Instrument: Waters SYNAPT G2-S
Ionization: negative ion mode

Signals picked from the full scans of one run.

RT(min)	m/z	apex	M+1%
5.21	251.140	7.1e5	-
5.21	312.018	5.3e5	-
5.24	319.139	1.6e7	16
5.24	222.080	6.0e6	-
5.24	535.179	4.3e6	30
5.24	291.090	2.1e6	-
5.24	401.155	1.7e6	27
5.24	235.100	1.4e6	-
5.24	237.087	1.1e6	-
5.24	260.148	5.4e5	-
5.29	273.091	2.6e6	-
5.29	555.111	2.0e6	-
5.29	174.023	1.2e6	-
5.29	347.079	8.8e5	-
5.29	479.126	7.6e5	-
5.29	355.049	7.0e5	-
5.29	364.017	5.6e5	-
5.32	501.104	1.9e6	-
5.32	157.087	1.1e6	-
5.32	215.092	8.2e5	-
5.36	269.103	9.2e5	-
5.36	352.100	5.6e5	-
5.39	172.098	3.8e6	-
5.39	349.094	3.6e6	19
5.39	236.060	1.4e6	-
5.39	130.087	7.4e5	-
5.39	307.085	6.5e5	-
5.39	391.108	6.0e5	-
5.42	321.154	2.4e6	-
5.42	335.121	2.3e6	-
5.42	257.048	1.3e6	-
5.42	336.119	8.0e5	-
5.46	420.093	2.4e6	27
5.46	423.141	2.3e6	-
5.46	170.082	1.4e6	-
5.46	240.124	1.0e6	-
5.46	363.163	6.3e5	-
5.46	258.134	5.6e5	-
5.46	359.132	5.5e5	-
5.49	685.268	4.3e6	34
5.49	535.180	3.4e6	31
5.49	301.140	3.3e6	18
5.49	425.154	1.9e6	-
5.49	681.164	1.3e6	36
5.49	523.122	9.5e5	-
5.49	309.010	7.6e5	-
5.53	404.192	4.0e7	19
5.53	549.160	3.4e7	28
5.53	571.141	2.2e6	-
5.53	293.015	2.0e6	13
5.53	299.077	1.4e6	-
5.53	193.036	9.3e5	-
5.53	669.107	9.2e5	-
5.53	293.107	9.0e5	-
5.53	587.113	7.6e5	-
5.53	647.126	7.5e5	-
5.53	701.046	6.7e5	-
5.53	477.138	5.5e5	25
5.53	685.076	5.3e5	-
5.56	313.121	2.1e6	-
5.56	447.154	1.3e6	26
5.59	348.086	4.1e7	20
5.59	203.002	2.0e7	-
5.59	593.085	1.6e7	26
5.59	485.111	2.8e6	-
5.59	172.098	2.5e6	-
5.59	495.118	1.4e6	-
5.59	552.153	1.3e6	-
5.59	123.045	1.3e6	8
5.59	370.068	1.3e6	-
5.59	339.002	7.4e5	-
5.59	209.085	7.0e5	-
5.59	264.087	6.9e5	-
5.64	204.999	1.2e6	-
5.64	182.082	8.1e5	-
5.64	440.074	6.7e5	-
5.64	159.066	6.6e5	-
5.67	347.135	2.8e6	-
5.67	214.108	2.3e6	-
5.67	276.091	6.7e5	-
5.67	503.120	5.7e5	-
5.71	170.083	9.2e6	-
5.71	317.123	3.6e6	-
5.71	189.076	2.4e6	-
5.71	523.216	2.2e6	-
5.71	326.016	1.9e6	18
5.71	311.060	1.2e6	-
5.71	504.128	8.4e5	-
5.71	346.062	7.8e5	-
5.74	404.192	4.4e7	20
5.74	502.158	3.2e6	-
5.74	217.108	2.6e6	12
5.74	319.139	1.8e6	-
5.74	524.141	1.6e6	-
5.74	391.107	1.1e6	-
5.74	355.050	6.0e5	-
5.77	231.076	3.5e6	15
5.77	204.005	1.8e6	-
5.77	325.095	8.8e5	23
5.77	167.038	6.2e5	-
